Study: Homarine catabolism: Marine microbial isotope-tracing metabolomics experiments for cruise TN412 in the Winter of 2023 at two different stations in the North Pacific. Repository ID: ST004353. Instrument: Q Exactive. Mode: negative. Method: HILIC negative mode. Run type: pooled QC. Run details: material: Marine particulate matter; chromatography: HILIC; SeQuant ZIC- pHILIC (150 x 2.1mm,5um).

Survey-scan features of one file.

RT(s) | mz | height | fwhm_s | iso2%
142 | 377.983 | 4.8e4 | 14 | -
143 | 210.059 | 2.3e5 | 28 | -
143 | 141.001 | 1.2e5 | 12 | -
143 | 68.024 | 8.5e4 | 42 | -
143 | 212.132 | 4.8e4 | 37 | -
144 | 134.071 | 2.6e5 | 10 | -
144 | 93.019 | 9.0e4 | 9 | -
144 | 61.036 | 8.1e4 | 37 | -
144 | 112.998 | 7.5e4 | 27 | -
144 | 112.014 | 4.9e4 | 11 | -
145 | 137.054 | 5.8e4 | 84 | -
145 | 207.088 | 5.2e4 | 4 | -
146 | 61.001 | 4.3e5 | 86 | -
146 | 187.081 | 6.0e4 | 55 | -
146 | 69.016 | 4.6e4 | 10 | -
147 | 101.034 | 5.8e4 | 9 | -
148 | 90.970 | 8.3e4 | 16 | -
148 | 212.018 | 5.7e4 | 12 | -
149 | 84.020 | 1.2e5 | 5 | -
149 | 172.051 | 7.6e4 | 54 | -
149 | 92.013 | 6.4e4 | 16 | -
149 | 103.029 | 6.1e4 | 9 | -
149 | 135.019 | 5.8e4 | 13 | -
149 | 185.046 | 5.7e4 | 32 | -
149 | 257.116 | 5.4e4 | 8 | -
149 | 215.068 | 4.7e4 | 9 | -
150 | 215.074 | 2.0e5 | 36 | -
150 | 214.081 | 1.6e5 | 55 | -
150 | 128.034 | 6.7e4 | 53 | -
151 | 116.927 | 2.1e5 | 99 | -
152 | 145.983 | 1.8e5 | 43 | -
153 | 122.035 | 5.6e5 | 6 | -
153 | 80.011 | 5.3e5 | 8 | -
153 | 61.037 | 5.6e4 | 19 | -
153 | 105.032 | 4.9e4 | 11 | -
153 | 165.041 | 4.9e4 | 14 | -
155 | 95.024 | 5.6e5 | 98 | -
155 | 138.066 | 4.3e5 | 82 | -
155 | 107.037 | 1.8e5 | 32 | -
155 | 159.030 | 8.2e4 | 49 | -
155 | 108.032 | 7.3e4 | 18 | -
155 | 139.062 | 7.2e4 | 18 | -
155 | 64.018 | 7.0e4 | 38 | -
155 | 224.094 | 6.5e4 | 65 | -
155 | 187.098 | 6.1e4 | 58 | -
156 | 61.017 | 4.4e5 | 6 | -
156 | 116.024 | 3.9e5 | 41 | -
156 | 108.019 | 3.5e5 | 53 | -
156 | 119.024 | 2.7e5 | 16 | -
156 | 61.115 | 2.0e5 | 17 | -
156 | 210.078 | 1.6e5 | 77 | -
156 | 243.100 | 1.2e5 | 9 | -
156 | 239.105 | 1.0e5 | 9 | -
156 | 223.073 | 7.6e4 | 22 | -
156 | 179.093 | 7.1e4 | 75 | -
156 | 116.034 | 6.9e4 | 48 | -
156 | 103.029 | 6.9e4 | 48 | -
156 | 107.060 | 6.4e4 | 34 | -
156 | 115.005 | 6.1e4 | 11 | -
156 | 96.032 | 5.4e4 | 10 | -
156 | 336.889 | 5.3e4 | 12 | -
156 | 112.059 | 4.7e4 | 12 | -
157 | 169.051 | 1.1e5 | 48 | -
157 | 96.019 | 5.7e4 | 25 | -
158 | 113.023 | 8.1e4 | 12 | -
159 | 126.030 | 6.5e4 | 34 | -
159 | 215.105 | 5.3e4 | 6 | -
159 | 163.070 | 5.0e4 | 5 | -
159 | 188.082 | 4.8e4 | 9 | -
160 | 121.029 | 5.1e5 | 12 | -
161 | 153.066 | 4.6e4 | 23 | -
161 | 124.059 | 6.1e4 | 17 | -
161 | 170.072 | 6.0e4 | 10 | -
161 | 389.871 | 5.4e4 | 9 | -
162 | 135.944 | 2.4e5 | 21 | -
162 | 300.979 | 6.7e4 | 12 | -
162 | 199.170 | 4.7e4 | 6 | -
162 | 95.975 | 4.6e4 | 18 | -
163 | 89.023 | 7.0e4 | 48 | -
163 | 665.780 | 6.1e4 | 11 | -
163 | 559.815 | 5.6e4 | 12 | -
163 | 250.037 | 5.2e4 | 16 | -
164 | 176.057 | 1.1e5 | 14 | -
164 | 158.054 | 7.1e4 | 34 | -
164 | 93.019 | 5.2e4 | 11 | -
167 | 80.011 | 5.2e5 | 18 | -
167 | 85.040 | 9.4e4 | 23 | -
167 | 100.002 | 6.0e4 | 7 | -
167 | 377.983 | 4.8e4 | 51 | -
168 | 101.035 | 5.9e4 | 32 | -
168 | 266.116 | 5.3e4 | 12 | -
170 | 146.965 | 6.0e4 | 32 | -
170 | 171.138 | 5.3e4 | 27 | -
171 | 165.041 | 6.6e4 | 17 | -
171 | 141.066 | 6.4e4 | 111 | -
171 | 85.003 | 5.8e4 | 20 | -
171 | 269.116 | 5.4e4 | 6 | -
171 | 226.073 | 5.1e4 | 14 | -
172 | 154.998 | 5.8e4 | 7 | -
172 | 90.970 | 7.1e4 | 18 | -
172 | 149.071 | 6.7e4 | 14 | -
172 | 215.105 | 6.5e4 | 38 | -
172 | 718.762 | 5.6e4 | 4 | -
173 | 112.051 | 1.7e5 | 4 | -
173 | 154.061 | 1.0e5 | 6 | -
173 | 61.027 | 8.2e4 | 29 | -
173 | 123.030 | 8.1e4 | 63 | -
173 | 152.082 | 6.9e4 | 57 | -
173 | 251.105 | 6.4e4 | 56 | -
173 | 87.019 | 5.5e4 | 5 | -
173 | 96.019 | 5.3e4 | 7 | -
175 | 178.026 | 6.2e4 | 16 | -
177 | 300.980 | 7.5e4 | 12 | -
177 | 110.037 | 4.9e4 | 6 | -
181 | 117.020 | 1.3e5 | 54 | -
181 | 155.035 | 1.0e5 | 6 | -
181 | 214.109 | 5.3e4 | 28 | -
181 | 126.030 | 4.9e4 | 4 | -
182 | 211.073 | 1.4e5 | 10 | -
182 | 146.054 | 1.2e5 | 7 | -
182 | 148.070 | 1.1e5 | 3 | -
182 | 170.072 | 7.4e4 | 8 | -
182 | 242.105 | 7.3e4 | 62 | -
182 | 114.935 | 6.7e4 | 68 | -
182 | 162.030 | 6.0e4 | 69 | -
182 | 120.043 | 5.6e4 | 6 | -
182 | 112.998 | 5.3e4 | 14 | -
182 | 123.038 | 4.9e4 | 27 | -
183 | 80.011 | 4.8e5 | 251 | -
183 | 239.140 | 5.3e4 | 15 | -
183 | 175.098 | 5.1e4 | 41 | -
183 | 61.036 | 7.8e4 | 19 | -
184 | 215.094 | 5.7e4 | 32 | -
185 | 61.002 | 1.7e5 | 17 | -
185 | 90.970 | 5.1e4 | 10 | -
186 | 124.990 | 1.0e5 | 11 | -
186 | 119.043 | 6.3e4 | 28 | -
188 | 718.762 | 5.7e4 | 5 | -
188 | 95.975 | 5.0e4 | 16 | -
191 | 164.057 | 6.9e4 | 42 | -
191 | 182.047 | 6.3e4 | 54 | -
191 | 293.176 | 6.2e4 | 60 | -
191 | 64.005 | 5.9e4 | 29 | -
191 | 192.089 | 5.1e4 | 29 | -
192 | 172.070 | 7.2e4 | 79 | -
192 | 206.068 | 5.4e4 | 9 | -
192 | 96.969 | 5.2e4 | 7 | -
192 | 217.084 | 5.0e4 | 4 | -
193 | 209.045 | 8.0e4 | 12 | -
194 | 137.054 | 6.3e4 | 72 | -
194 | 149.035 | 5.7e4 | 6 | -
194 | 61.017 | 4.5e5 | 7 | -
194 | 176.093 | 8.3e4 | 51 | -
194 | 164.065 | 6.7e4 | 43 | -
194 | 126.030 | 6.0e4 | 19 | -
194 | 85.003 | 5.8e4 | 33 | -
194 | 71.013 | 5.7e4 | 10 | -
194 | 126.066 | 5.7e4 | 11 | -
194 | 93.019 | 5.5e4 | 30 | -
194 | 109.003 | 4.8e4 | 9 | -
195 | 64.018 | 5.7e4 | 15 | -
195 | 128.034 | 4.6e4 | 10 | -
196 | 124.059 | 5.5e4 | 33 | -
197 | 61.017 | 3.5e5 | 6 | -
197 | 61.027 | 7.5e4 | 31 | -
199 | 182.012 | 9.1e4 | 27 | -
200 | 215.009 | 6.2e4 | 47 | -
200 | 115.039 | 4.9e4 | 10 | -
204 | 231.100 | 4.9e4 | 10 | -
204 | 151.039 | 4.8e4 | 37 | -
205 | 149.071 | 5.0e4 | 17 | -
206 | 471.943 | 5.1e4 | 9 | -
206 | 824.725 | 5.1e4 | 19 | -
206 | 246.930 | 4.8e4 | 9 | -
207 | 92.013 | 5.0e4 | 14 | -
209 | 214.081 | 1.2e5 | 27 | -
209 | 206.046 | 1.2e5 | 128 | -
209 | 158.035 | 6.5e4 | 14 | -
209 | 135.019 | 5.5e4 | 49 | -
210 | 146.035 | 2.0e5 | 17 | -
210 | 142.040 | 1.3e5 | 15 | -
210 | 257.116 | 7.3e4 | 20 | -
210 | 197.083 | 6.8e4 | 37 | -
210 | 214.109 | 5.3e4 | 23 | -
210 | 96.032 | 4.8e4 | 7 | -
211 | 96.044 | 8.6e4 | 17 | -
211 | 170.047 | 7.6e4 | 73 | -
211 | 123.030 | 6.7e4 | 14 | -
211 | 185.046 | 6.4e4 | 32 | -
211 | 265.130 | 5.4e4 | 15 | -
211 | 162.030 | 5.3e4 | 27 | -
211 | 101.035 | 4.9e4 | 12 | -
211 | 120.043 | 4.7e4 | 28 | -
212 | 61.017 | 4.1e5 | 5 | -
212 | 473.283 | 4.7e4 | 10 | -
213 | 124.001 | 5.5e4 | 20 | -
213 | 224.094 | 5.3e4 | 12 | -
214 | 61.986 | 5.4e4 | 13 | -
215 | 68.024 | 5.9e4 | 38 | -
215 | 71.013 | 5.9e4 | 39 | -
216 | 101.023 | 5.1e4 | 11 | -
216 | 196.910 | 2.4e5 | 9 | -
216 | 64.018 | 6.5e4 | 13 | -
216 | 80.024 | 5.2e4 | 17 | -
217 | 300.979 | 6.9e4 | 32 | -
217 | 126.904 | 6.3e4 | 12 | -
220 | 251.105 | 5.9e4 | 17 | -
221 | 133.991 | 9.5e4 | 16 | -
221 | 471.943 | 6.8e4 | 12 | -
221 | 93.019 | 5.0e4 | 22 | -
221 | 215.105 | 4.8e4 | 16 | -
222 | 61.017 | 2.9e5 | 15 | -
222 | 61.004 | 5.9e4 | 27 | -
222 | 90.970 | 4.9e4 | 35 | -
224 | 135.944 | 2.4e5 | 93 | -
224 | 146.965 | 6.8e4 | 28 | -
224 | 61.037 | 5.5e4 | 17 | -
224 | 226.109 | 5.0e4 | 7 | -
225 | 175.098 | 6.0e4 | 6 | -
225 | 182.047 | 5.9e4 | 9 | -
225 | 240.100 | 4.7e4 | 13 | -
226 | 103.029 | 6.8e4 | 42 | -
226 | 215.068 | 4.8e4 | 21 | -
227 | 61.001 | 3.1e5 | 4 | -
227 | 124.059 | 5.6e4 | 15 | -
229 | 134.046 | 7.5e4 | 16 | -
229 | 89.023 | 6.4e4 | 33 | -
229 | 129.055 | 6.1e4 | 79 | -
229 | 293.176 | 5.2e4 | 24 | -
233 | 174.041 | 5.1e4 | 20 | -
235 | 87.044 | 3.7e5 | 465 | -
235 | 114.055 | 5.1e4 | 7 | -
236 | 136.990 | 6.7e4 | 14 | -
237 | 61.002 | 2.3e5 | 12 | -
237 | 300.980 | 5.6e4 | 28 | -
237 | 171.138 | 5.4e4 | 14 | -
238 | 85.003 | 7.4e4 | 39 | -
238 | 215.094 | 7.0e4 | 29 | -
238 | 215.105 | 7.0e4 | 15 | -
238 | 239.140 | 6.2e4 | 52 | -
238 | 473.283 | 4.8e4 | 9 | -
239 | 61.027 | 8.5e4 | 32 | -
239 | 149.071 | 4.7e4 | 29 | -
240 | 133.040 | 2.9e5 | 18 | -
240 | 137.035 | 2.9e5 | 36 | -
240 | 179.057 | 1.6e5 | 8 | -
240 | 193.073 | 1.3e5 | 14 | -
240 | 178.073 | 1.1e5 | 6 | -
240 | 191.057 | 9.9e4 | 10 | -
240 | 177.041 | 8.9e4 | 6 | -
240 | 207.088 | 8.2e4 | 12 | -
240 | 162.030 | 8.2e4 | 27 | -
240 | 126.066 | 7.9e4 | 6 | -
240 | 141.066 | 7.8e4 | 9 | -
240 | 64.018 | 7.1e4 | 23 | -
240 | 90.970 | 7.0e4 | 8 | -
240 | 192.089 | 6.7e4 | 30 | -
240 | 108.032 | 6.5e4 | 51 | -
240 | 266.116 | 6.3e4 | 11 | -
240 | 226.073 | 5.8e4 | 65 | -
240 | 192.077 | 5.7e4 | 12 | -
240 | 160.087 | 5.6e4 | 19 | -
240 | 135.019 | 5.6e4 | 8 | -
240 | 97.051 | 5.1e4 | 6 | -
240 | 143.082 | 5.0e4 | 6 | -
240 | 165.041 | 4.9e4 | 49 | -
241 | 95.024 | 5.7e5 | 34 | -
241 | 86.024 | 5.3e5 | 218 | -
241 | 108.019 | 4.0e5 | 16 | -
241 | 69.008 | 3.9e5 | 24 | -
241 | 114.019 | 2.7e5 | 19 | -
241 | 84.027 | 2.3e5 | 8 | -
241 | 111.019 | 2.2e5 | 39 | -
241 | 94.029 | 2.1e5 | 16 | -
241 | 93.045 | 2.1e5 | 35 | -
241 | 151.062 | 2.0e5 | 7 | -
241 | 108.039 | 2.0e5 | 11 | -
241 | 110.043 | 2.0e5 | 20 | -
241 | 94.040 | 2.0e5 | 9 | -
241 | 104.024 | 1.9e5 | 10 | -
241 | 152.046 | 1.8e5 | 10 | -
241 | 140.046 | 1.6e5 | 6 | -
241 | 204.089 | 1.6e5 | 8 | -
241 | 166.062 | 1.4e5 | 11 | -
241 | 127.050 | 1.4e5 | 18 | -
241 | 139.050 | 1.4e5 | 12 | -
241 | 196.062 | 1.3e5 | 8 | -
241 | 97.003 | 1.1e5 | 6 | -
241 | 125.071 | 1.0e5 | 8 | -
241 | 115.050 | 9.6e4 | 6 | -
241 | 200.057 | 9.2e4 | 15 | -
241 | 176.046 | 8.7e4 | 10 | -
241 | 154.061 | 8.6e4 | 9 | -
241 | 119.048 | 8.4e4 | 14 | -
241 | 72.992 | 8.4e4 | 11 | -
241 | 159.030 | 8.2e4 | 10 | -
241 | 96.019 | 8.1e4 | 7 | -
241 | 152.082 | 7.8e4 | 8 | -
241 | 220.084 | 7.8e4 | 14 | -
241 | 160.070 | 6.9e4 | 77 | -
241 | 64.005 | 6.8e4 | 39 | -
241 | 116.034 | 6.7e4 | 78 | -
241 | 175.098 | 6.6e4 | 17 | -
241 | 100.003 | 6.5e4 | 20 | -
241 | 112.998 | 6.1e4 | 11 | -
241 | 232.084 | 5.9e4 | 9 | -
241 | 83.032 | 5.8e4 | 15 | -
241 | 93.019 | 5.8e4 | 10 | -
241 | 203.057 | 5.4e4 | 19 | -
241 | 219.088 | 5.1e4 | 21 | -
241 | 120.043 | 4.9e4 | 5 | -
242 | 61.017 | 2.9e5 | 5 | -
242 | 94.004 | 1.2e5 | 8 | -
242 | 112.039 | 1.0e5 | 11 | -
242 | 61.036 | 9.3e4 | 61 | -
242 | 132.019 | 8.2e4 | 17 | -
242 | 179.093 | 6.9e4 | 28 | -
242 | 164.057 | 6.7e4 | 8 | -
242 | 170.072 | 5.5e4 | 59 | -
242 | 178.081 | 4.8e4 | 13 | -
244 | 128.034 | 6.5e4 | 34 | -
245 | 89.023 | 5.3e4 | 24 | -
246 | 546.825 | 4.8e4 | 13 | -
249 | 61.017 | 3.6e5 | 17 | -
249 | 107.037 | 1.4e5 | 9 | -
249 | 124.001 | 4.8e4 | 8 | -
251 | 61.115 | 1.8e5 | 35 | -
251 | 145.059 | 4.7e4 | 13 | -
252 | 112.998 | 6.9e4 | 21 | -
253 | 61.027 | 9.3e4 | 37 | -
254 | 546.825 | 4.7e4 | 7 | -
255 | 249.970 | 1.4e5 | 87 | -
256 | 68.024 | 8.5e4 | 40 | -
256 | 93.019 | 7.4e4 | 10 | -
256 | 239.140 | 6.8e4 | 10 | -
256 | 151.039 | 5.5e4 | 46 | -
257 | 187.073 | 1.1e5 | 31 | -
257 | 131.043 | 9.8e4 | 24 | -
257 | 64.018 | 7.4e4 | 59 | -
257 | 251.105 | 6.1e4 | 26 | -
258 | 80.024 | 7.3e4 | 30 | -
258 | 129.045 | 5.8e4 | 57 | -
258 | 471.943 | 5.5e4 | 14 | -
259 | 123.030 | 8.2e4 | 59 | -
259 | 108.032 | 6.2e4 | 19 | -
260 | 71.013 | 5.9e4 | 20 | -
261 | 112.051 | 2.2e5 | 4 | -
261 | 137.046 | 1.5e5 | 11 | -
261 | 93.020 | 1.2e5 | 3 | -
261 | 154.061 | 9.4e4 | 5 | -
261 | 126.030 | 8.9e4 | 11 | -
261 | 217.084 | 7.6e4 | 16 | -
261 | 165.041 | 6.2e4 | 47 | -
261 | 125.046 | 4.8e4 | 9 | -
262 | 97.051 | 5.6e4 | 7 | -
262 | 230.068 | 4.9e4 | 7 | -
262 | 226.073 | 4.7e4 | 33 | -
263 | 128.034 | 4.9e4 | 27 | -
264 | 135.970 | 7.2e4 | 23 | -
264 | 473.283 | 5.4e4 | 22 | -
266 | 110.975 | 1.5e5 | 14 | -
267 | 119.024 | 2.4e5 | 9 | -
267 | 132.039 | 7.3e4 | 21 | -
267 | 240.089 | 5.7e4 | 29 | -
267 | 120.043 | 5.0e4 | 27 | -
268 | 215.105 | 6.7e4 | 77 | -
268 | 199.098 | 5.3e4 | 7 | -
269 | 293.176 | 4.6e4 | 11 | -
270 | 82.953 | 4.1e5 | 11 | -
270 | 129.045 | 6.2e4 | 6 | -
270 | 184.007 | 6.0e4 | 32 | -
270 | 220.084 | 5.7e4 | 8 | -
270 | 148.070 | 5.5e4 | 9 | -
270 | 192.089 | 5.5e4 | 6 | -
271 | 119.060 | 3.1e5 | 109 | -
271 | 161.082 | 2.9e5 | 22 | -
271 | 119.024 | 2.1e5 | 18 | -
271 | 84.950 | 2.0e5 | 11 | -
271 | 142.040 | 1.5e5 | 11 | -
271 | 117.045 | 1.3e5 | 16 | -
271 | 251.105 | 8.9e4 | 20 | -
271 | 189.089 | 7.3e4 | 30 | -
271 | 178.073 | 7.1e4 | 23 | -
271 | 149.071 | 6.7e4 | 16 | -
271 | 187.081 | 5.8e4 | 29 | -
271 | 109.003 | 5.5e4 | 15 | -
271 | 118.004 | 5.4e4 | 13 | -
271 | 147.075 | 5.2e4 | 12 | -
271 | 718.761 | 4.8e4 | 10 | -
272 | 89.013 | 3.4e5 | 116 | -
272 | 107.037 | 2.2e5 | 39 | -
272 | 123.067 | 1.8e5 | 160 | -
272 | 201.078 | 1.6e5 | 21 | -
272 | 176.082 | 1.2e5 | 27 | -
272 | 146.054 | 1.2e5 | 16 | -
272 | 146.046 | 1.1e5 | 8 | -
272 | 147.055 | 1.1e5 | 10 | -
272 | 135.019 | 8.7e4 | 19 | -
272 | 176.046 | 7.9e4 | 12 | -
272 | 266.116 | 7.6e4 | 12 | -
